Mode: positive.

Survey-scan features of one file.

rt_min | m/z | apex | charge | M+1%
17.45 | 699.614 | 4.2e1 | - | -
17.45 | 669.585 | 3.9e1 | - | -
17.45 | 545.467 | 3.2e1 | - | -
17.45 | 683.614 | 2.7e1 | - | -
17.45 | 500.502 | 2.6e1 | - | -
17.45 | 690.673 | 6.6e1 | - | -
17.45 | 553.541 | 6.0e1 | - | -
17.45 | 689.656 | 6.0e1 | - | -
17.45 | 558.496 | 5.3e1 | - | -
17.45 | 599.510 | 3.9e1 | - | -
17.45 | 464.409 | 1.7e1 | - | -
17.46 | 658.603 | 8.0e1 | - | -
17.46 | 637.630 | 7.2e1 | - | -
17.46 | 647.607 | 6.9e1 | - | -
17.46 | 615.537 | 5.9e1 | - | -
17.46 | 770.820 | 5.7e1 | - | -
17.46 | 734.748 | 5.4e1 | - | -
17.46 | 157.082 | 5.2e1 | - | -
17.46 | 556.557 | 4.9e1 | - | -
17.46 | 764.513 | 3.7e1 | - | -
17.46 | 544.469 | 3.1e1 | - | -
17.46 | 466.432 | 2.5e1 | - | -
17.46 | 727.671 | 2.3e1 | - | -
17.47 | 692.680 | 7.3e1 | - | -
17.47 | 603.549 | 6.8e1 | - | -
17.47 | 716.689 | 5.5e1 | - | -
17.47 | 718.697 | 5.1e1 | - | -
17.47 | 802.780 | 4.3e1 | - | -
17.47 | 492.444 | 4.2e1 | - | -
17.47 | 559.487 | 3.9e1 | - | -
17.47 | 715.656 | 2.6e1 | - | -
17.47 | 425.357 | 2.6e1 | - | -
17.47 | 684.195 | 2.1e1 | - | -
17.48 | 524.511 | 8.1e1 | 1 | 52
17.48 | 686.636 | 6.8e1 | - | -
17.48 | 589.532 | 6.6e1 | - | -
17.48 | 575.519 | 6.3e1 | - | -
17.48 | 651.633 | 5.8e1 | - | -
17.48 | 838.818 | 5.0e1 | - | -
17.48 | 541.542 | 4.1e1 | - | -
17.48 | 129.983 | 4.1e1 | - | -
17.48 | 712.653 | 4.0e1 | - | -
17.48 | 401.929 | 3.7e1 | - | -
17.48 | 742.705 | 3.5e1 | - | -
17.48 | 422.337 | 3.3e1 | - | -
17.48 | 741.850 | 2.7e1 | - | -
17.49 | 629.561 | 6.1e1 | - | -
17.49 | 684.618 | 6.1e1 | - | -
17.49 | 560.510 | 5.7e1 | - | -
17.49 | 572.504 | 5.4e1 | - | -
17.49 | 701.648 | 4.4e1 | - | -
17.49 | 494.466 | 3.5e1 | - | -
17.49 | 748.735 | 3.2e1 | - | -
17.49 | 514.527 | 3.0e1 | - | -
17.49 | 468.445 | 2.7e1 | - | -
17.49 | 945.822 | 2.0e1 | - | -
17.49 | 143.069 | 2.0e1 | - | -
17.50 | 635.613 | 8.0e1 | - | -
17.50 | 642.575 | 6.5e1 | - | -
17.50 | 611.616 | 5.8e1 | - | -
17.50 | 569.576 | 4.6e1 | - | -
17.50 | 515.874 | 1.6e1 | - | -
17.50 | 567.552 | 7.0e1 | - | -
17.50 | 546.487 | 6.5e1 | - | -
17.50 | 629.550 | 5.9e1 | - | -
17.50 | 677.651 | 5.8e1 | - | -
17.50 | 754.720 | 2.6e1 | - | -
17.50 | 467.422 | 1.4e1 | - | -
17.51 | 672.624 | 8.0e1 | - | -
17.51 | 628.568 | 7.5e1 | - | -
17.51 | 631.571 | 6.9e1 | - | -
17.51 | 617.567 | 6.1e1 | - | -
17.51 | 586.519 | 6.1e1 | - | -
17.51 | 670.603 | 5.4e1 | - | -
17.51 | 680.686 | 5.3e1 | - | -
17.51 | 561.499 | 5.2e1 | - | -
17.51 | 721.571 | 4.9e1 | - | -
17.52 | 609.593 | 7.8e1 | - | -
17.52 | 659.611 | 6.0e1 | - | -
17.52 | 553.533 | 5.8e1 | - | -
17.52 | 684.626 | 5.8e1 | - | -
17.52 | 663.651 | 5.5e1 | - | -
17.52 | 665.658 | 5.5e1 | - | -
17.52 | 720.719 | 5.4e1 | - | -
17.52 | 625.634 | 4.4e1 | - | -
17.52 | 730.690 | 4.1e1 | - | -
17.52 | 521.476 | 3.5e1 | - | -
17.52 | 571.466 | 3.4e1 | - | -
17.52 | 724.652 | 3.3e1 | - | -
17.52 | 663.443 | 2.8e1 | - | -
17.52 | 788.743 | 1.7e1 | - | -
17.53 | 633.597 | 7.8e1 | - | -
17.53 | 690.673 | 7.5e1 | - | -
17.53 | 534.495 | 6.5e1 | - | -
17.53 | 508.483 | 6.0e1 | - | -
17.53 | 706.703 | 5.7e1 | - | -
17.53 | 413.265 | 5.7e1 | - | -
17.53 | 512.510 | 5.4e1 | - | -
17.53 | 668.608 | 5.3e1 | - | -
17.53 | 698.652 | 4.8e1 | - | -
17.53 | 506.457 | 3.8e1 | - | -
17.54 | 678.658 | 7.7e1 | - | -
17.54 | 510.495 | 7.2e1 | - | -
17.54 | 645.594 | 6.9e1 | - | -
17.54 | 615.549 | 5.9e1 | - | -
17.54 | 673.621 | 5.9e1 | - | -
17.54 | 545.464 | 2.8e1 | - | -
17.54 | 186.147 | 2.5e1 | - | -
17.54 | 877.832 | 1.9e1 | - | -
17.55 | 656.604 | 6.7e1 | - | -
17.55 | 643.573 | 5.5e1 | - | -
17.55 | 598.610 | 4.5e1 | - | -
17.55 | 494.458 | 4.5e1 | - | -
17.55 | 555.545 | 4.4e1 | - | -
17.55 | 613.533 | 4.1e1 | - | -
17.55 | 653.653 | 3.9e1 | - | -
17.55 | 469.912 | 3.7e1 | - | -
17.55 | 480.446 | 2.9e1 | - | -
17.55 | 733.698 | 2.8e1 | - | -
17.55 | 513.409 | 2.4e1 | - | -
17.55 | 102.089 | 1.7e1 | - | -
17.55 | 503.431 | 1.7e1 | - | -
17.56 | 265.960 | 7.9e1 | - | -
17.56 | 560.497 | 6.4e1 | - | -
17.56 | 702.676 | 5.4e1 | - | -
17.56 | 527.516 | 3.7e1 | - | -
17.56 | 129.987 | 3.6e1 | - | -
17.56 | 612.632 | 3.0e1 | - | -
17.56 | 505.433 | 2.9e1 | - | -
17.56 | 313.229 | 2.1e1 | - | -
17.56 | 490.415 | 2.1e1 | - | -
17.56 | 940.777 | 1.6e1 | - | -
17.56 | 598.509 | 4.5e1 | - | -
17.56 | 542.552 | 4.0e1 | - | -
17.57 | 421.322 | 6.6e1 | - | -
17.57 | 680.697 | 4.5e1 | - | -
17.57 | 587.516 | 4.2e1 | - | -
17.57 | 708.508 | 3.6e1 | - | -
17.57 | 523.497 | 3.4e1 | - | -
17.57 | 401.935 | 3.1e1 | - | -
17.57 | 625.520 | 2.7e1 | - | -
17.57 | 468.450 | 2.3e1 | - | -
17.57 | 800.787 | 1.7e1 | - | -
17.58 | 652.666 | 7.7e1 | - | -
17.58 | 575.500 | 6.7e1 | - | -
17.58 | 597.601 | 4.2e1 | - | -
17.58 | 533.469 | 3.7e1 | - | -
17.58 | 705.698 | 3.6e1 | - | -
17.58 | 504.443 | 2.6e1 | - | -
17.58 | 809.828 | 2.6e1 | - | -
17.58 | 464.409 | 1.8e1 | - | -
17.58 | 107.966 | 1.7e1 | - | -
17.59 | 157.082 | 5.5e1 | - | -
17.59 | 547.483 | 4.1e1 | - | -
17.60 | 146.977 | 7.7e1 | - | -
17.60 | 938.749 | 3.7e1 | - | -
17.60 | 326.875 | 3.0e1 | - | -
17.61 | 666.667 | 5.4e1 | - | -
17.61 | 553.539 | 4.5e1 | - | -
17.61 | 102.124 | 4.0e1 | - | -
17.61 | 447.902 | 3.2e1 | - | -
17.61 | 605.568 | 6.8e1 | - | -
17.61 | 721.571 | 4.4e1 | - | -
17.61 | 613.515 | 3.1e1 | - | -
17.61 | 651.861 | 2.6e1 | - | -
17.61 | 583.868 | 2.4e1 | - | -
17.62 | 525.506 | 3.7e1 | - | -
17.62 | 741.850 | 3.5e1 | - | -
17.62 | 883.461 | 3.4e1 | - | -
17.62 | 766.697 | 2.5e1 | - | -
17.62 | 143.063 | 1.7e1 | - | -
17.63 | 1042.793 | 7.2e1 | - | -
17.63 | 644.601 | 6.8e1 | - | -
17.63 | 579.547 | 6.1e1 | - | -
17.63 | 591.556 | 5.9e1 | - | -
17.63 | 605.888 | 4.1e1 | - | -
17.63 | 1006.743 | 3.5e1 | - | -
17.63 | 1074.709 | 3.0e1 | - | -
17.63 | 515.881 | 2.7e1 | - | -
17.63 | 357.263 | 1.6e1 | - | -
17.64 | 619.580 | 6.4e1 | - | -
17.64 | 692.674 | 5.9e1 | - | -
17.64 | 1246.751 | 4.1e1 | - | -
17.64 | 549.502 | 4.1e1 | - | -
17.64 | 683.611 | 3.7e1 | - | -
17.64 | 783.185 | 3.5e1 | - | -
17.64 | 1278.679 | 2.6e1 | - | -
17.64 | 735.748 | 2.6e1 | - | -
17.64 | 719.835 | 2.5e1 | - | -
17.64 | 567.874 | 1.7e1 | - | -
17.64 | 486.487 | 1.6e1 | - | -
17.64 | 1194.713 | 1.5e1 | - | -
17.65 | 1110.763 | 6.2e1 | - | -
17.65 | 1178.760 | 5.8e1 | - | -
17.65 | 718.706 | 5.2e1 | - | -
17.65 | 614.534 | 4.8e1 | - | -
17.65 | 870.770 | 4.7e1 | - | -
17.65 | 673.615 | 4.6e1 | - | -
17.65 | 641.569 | 4.4e1 | - | -
17.65 | 673.872 | 3.6e1 | - | -
17.65 | 1013.786 | 3.5e1 | - | -
17.65 | 787.815 | 3.3e1 | - | -
17.65 | 1278.706 | 2.3e1 | - | -
17.65 | 703.863 | 1.9e1 | - | -
17.65 | 818.758 | 1.8e1 | - | -
17.66 | 678.670 | 7.5e1 | - | -
17.66 | 666.798 | 4.6e1 | - | -
17.66 | 701.647 | 3.2e1 | - | -
17.66 | 826.796 | 2.4e1 | - | -
17.66 | 242.921 | 2.3e1 | - | -
17.66 | 733.712 | 2.3e1 | - | -
17.67 | 633.585 | 7.0e1 | - | -
17.67 | 670.610 | 5.1e1 | - | -
17.67 | 1178.742 | 4.8e1 | - | -
17.67 | 693.681 | 4.1e1 | - | -
17.67 | 539.526 | 4.1e1 | - | -
17.67 | 537.900 | 3.2e1 | - | -
17.67 | 745.720 | 1.8e1 | - | -
17.67 | 422.318 | 1.6e1 | - | -
17.67 | 602.556 | 8.0e1 | - | -
17.67 | 413.264 | 4.2e1 | - | -
17.67 | 505.434 | 1.9e1 | - | -
17.67 | 1450.685 | 1.8e1 | - | -
17.68 | 631.565 | 7.6e1 | - | -
17.68 | 678.676 | 6.7e1 | - | -
17.68 | 721.574 | 5.1e1 | - | -
17.68 | 669.596 | 4.2e1 | - | -
17.68 | 557.459 | 3.4e1 | - | -
17.68 | 489.412 | 1.5e1 | - | -
17.69 | 704.680 | 6.8e1 | - | -
17.69 | 714.662 | 4.5e1 | - | -
17.69 | 694.491 | 4.2e1 | - | -
17.69 | 605.892 | 4.1e1 | - | -
17.69 | 877.822 | 3.3e1 | - | -
17.69 | 506.459 | 3.1e1 | - | -
17.69 | 938.759 | 3.0e1 | - | -
17.69 | 1142.715 | 2.6e1 | - | -
17.69 | 490.437 | 1.8e1 | - | -
17.70 | 631.580 | 7.2e1 | - | -
17.70 | 577.537 | 6.2e1 | - | -
17.70 | 589.532 | 6.1e1 | - | -
17.70 | 510.493 | 5.5e1 | - | -
17.70 | 539.513 | 4.4e1 | - | -
17.70 | 1006.723 | 3.3e1 | - | -
17.71 | 540.544 | 8.0e1 | - | -
17.71 | 635.611 | 7.9e1 | - | -
17.71 | 633.606 | 6.4e1 | - | -
17.71 | 611.615 | 5.6e1 | - | -
17.71 | 665.662 | 5.2e1 | - | -
17.71 | 584.592 | 5.1e1 | - | -
17.71 | 572.503 | 4.8e1 | - | -
17.71 | 809.839 | 4.3e1 | - | -
17.71 | 541.534 | 3.6e1 | - | -
17.71 | 480.447 | 2.8e1 | - | -
17.71 | 500.504 | 2.3e1 | - | -
17.72 | 645.602 | 6.9e1 | - | -
17.72 | 560.512 | 6.8e1 | - | -
17.72 | 730.696 | 4.1e1 | - | -
17.72 | 637.626 | 7.4e1 | - | -
17.72 | 565.532 | 7.3e1 | - | -
17.72 | 512.503 | 6.5e1 | - | -
17.72 | 385.292 | 2.0e1 | - | -
17.73 | 686.634 | 6.9e1 | - | -
17.73 | 677.658 | 6.1e1 | - | -
17.73 | 684.621 | 5.7e1 | - | -
17.73 | 601.517 | 4.8e1 | - | -
17.73 | 556.566 | 4.3e1 | - | -
17.73 | 517.430 | 3.0e1 | - | -
17.74 | 702.673 | 6.9e1 | - | -
17.74 | 734.769 | 5.5e1 | - | -
17.74 | 508.470 | 4.8e1 | - | -
17.74 | 544.465 | 3.1e1 | - | -
17.74 | 480.438 | 2.4e1 | - | -
17.74 | 769.706 | 1.6e1 | - | -
17.74 | 107.966 | 1.5e1 | - | -
17.75 | 616.560 | 8.0e1 | - | -
17.75 | 617.564 | 7.8e1 | - | -
17.75 | 524.506 | 7.2e1 | - | -
17.75 | 553.535 | 6.8e1 | - | -
17.75 | 628.558 | 6.6e1 | - | -
17.75 | 534.489 | 6.3e1 | - | -
17.75 | 522.498 | 6.2e1 | - | -
17.75 | 716.683 | 5.6e1 | - | -
17.75 | 520.472 | 5.4e1 | 1 | 54
17.75 | 671.605 | 5.2e1 | - | -
17.75 | 561.502 | 5.1e1 | - | -
17.75 | 720.716 | 4.1e1 | - | -
17.75 | 478.432 | 2.7e1 | - | -
17.76 | 647.620 | 7.6e1 | - | -
17.76 | 614.553 | 6.4e1 | - | -
17.76 | 523.487 | 3.8e1 | - | -
17.76 | 545.459 | 2.8e1 | - | -
17.76 | 653.534 | 2.8e1 | - | -
17.76 | 766.716 | 2.4e1 | - | -
17.76 | 466.429 | 2.2e1 | - | -
17.77 | 688.662 | 7.6e1 | - | -
17.77 | 678.665 | 7.5e1 | - | -
17.77 | 623.617 | 7.0e1 | - | -
17.77 | 657.594 | 6.1e1 | - | -
17.77 | 698.651 | 4.8e1 | - | -
17.77 | 714.672 | 4.2e1 | - | -
17.77 | 406.323 | 4.2e1 | - | -
17.78 | 609.599 | 8.1e1 | - | -
17.78 | 512.511 | 5.2e1 | - | -
17.78 | 721.587 | 4.6e1 | - | -
17.78 | 547.486 | 3.8e1 | - | -
17.78 | 492.445 | 3.2e1 | - | -
17.78 | 509.472 | 3.0e1 | - | -
17.78 | 670.617 | 5.8e1 | - | -
17.78 | 601.530 | 5.4e1 | - | -
17.78 | 641.557 | 4.3e1 | - | -
17.78 | 507.456 | 2.9e1 | - | -
17.79 | 649.628 | 6.8e1 | - | -
17.79 | 663.630 | 6.0e1 | - | -
17.80 | 659.609 | 6.0e1 | - | -
17.82 | 103.503 | 5.7e1 | - | -
17.82 | 124.956 | 2.6e1 | - | -
17.83 | 140.956 | 7.8e1 | - | -
17.83 | 375.786 | 7.2e1 | - | -
17.83 | 139.924 | 6.4e1 | - | -
17.83 | 358.807 | 6.7e1 | - | -
17.83 | 286.882 | 5.3e1 | - | -
17.84 | 165.981 | 6.4e1 | - | -
17.84 | 156.967 | 5.2e1 | - | -
17.84 | 157.997 | 3.1e1 | - | -
17.84 | 124.953 | 2.8e1 | - | -
17.85 | 152.995 | 2.1e1 | - | -
17.85 | 414.761 | 1.4e1 | - | -
17.86 | 274.853 | 7.6e1 | - | -
17.86 | 520.717 | 2.8e1 | - | -
17.87 | 213.883 | 7.3e1 | - | -
17.87 | 239.888 | 6.0e1 | - | -
17.87 | 126.951 | 2.4e1 | - | -
17.88 | 253.904 | 4.0e1 | - | -
17.88 | 133.928 | 2.8e1 | - | -
17.89 | 293.854 | 4.7e1 | - | -
17.90 | 175.951 | 3.5e1 | - | -
17.90 | 160.949 | 3.4e1 | - | -
17.90 | 129.952 | 2.1e1 | - | -
17.90 | 437.759 | 1.6e1 | - | -
17.90 | 130.003 | 1.5e1 | - | -
17.91 | 112.956 | 7.6e1 | - | -
17.91 | 273.889 | 1.9e1 | - | -
17.91 | 122.961 | 1.6e1 | - | -
17.92 | 138.991 | 3.2e1 | - | -
17.92 | 183.976 | 2.9e1 | - | -
17.92 | 262.854 | 2.7e1 | - | -
17.93 | 246.859 | 4.9e1 | - | -
17.93 | 110.517 | 3.4e1 | - | -
17.93 | 137.992 | 1.8e1 | - | -
17.93 | 187.958 | 1.7e1 | - | -
17.94 | 142.958 | 6.8e1 | - | -
17.94 | 206.424 | 1.8e1 | - | -
17.94 | 191.926 | 1.7e1 | - | -
17.94 | 406.786 | 1.6e1 | - | -
17.95 | 147.965 | 7.0e1 | - | -
17.95 | 405.786 | 1.6e1 | - | -
17.96 | 139.961 | 6.2e1 | - | -
17.96 | 148.466 | 1.5e1 | - | -
17.97 | 138.986 | 2.3e1 | - | -
17.98 | 210.918 | 6.3e1 | - | -
17.98 | 309.840 | 2.8e1 | - | -
17.98 | 211.927 | 1.4e1 | - | -
17.99 | 385.817 | 7.9e1 | - | -
17.99 | 293.844 | 4.9e1 | - | -
17.99 | 144.980 | 4.7e1 | - | -
17.99 | 249.387 | 3.5e1 | - | -
17.99 | 134.469 | 2.3e1 | - | -
17.99 | 351.876 | 1.9e1 | - | -
18.00 | 386.825 | 4.9e1 | - | -
18.00 | 136.460 | 1.5e1 | - | -
18.00 | 109.019 | 2.1e1 | - | -
18.00 | 127.451 | 1.4e1 | - | -
18.01 | 149.951 | 3.7e1 | - | -
18.01 | 223.909 | 2.8e1 | - | -
18.01 | 387.816 | 1.9e1 | - | -
18.01 | 453.766 | 1.7e1 | - | -
18.01 | 574.657 | 1.5e1 | - | -
18.01 | 191.920 | 1.3e1 | - | -
18.02 | 144.983 | 3.2e1 | - | -
18.02 | 423.769 | 1.8e1 | - | -
18.02 | 339.827 | 1.7e1 | - | -
18.04 | 142.963 | 6.2e1 | - | -
18.04 | 305.860 | 5.6e1 | - | -
18.04 | 304.878 | 2.3e1 | - | -
18.04 | 126.956 | 1.8e1 | - | -
18.05 | 310.842 | 6.3e1 | - | -
18.05 | 165.444 | 5.3e1 | - | -
18.05 | 143.957 | 4.1e1 | - | -
18.05 | 263.855 | 2.8e1 | - | -
18.05 | 415.744 | 2.2e1 | - | -
18.05 | 294.855 | 1.3e1 | - | -
18.06 | 607.643 | 2.2e1 | - | -
18.06 | 223.907 | 2.0e1 | - | -
18.07 | 139.965 | 7.5e1 | - | -
18.07 | 142.960 | 7.3e1 | - | -
18.07 | 309.840 | 2.7e1 | - | -
18.07 | 112.016 | 2.0e1 | - | -
18.07 | 153.943 | 1.9e1 | - | -
18.07 | 537.683 | 1.4e1 | - | -
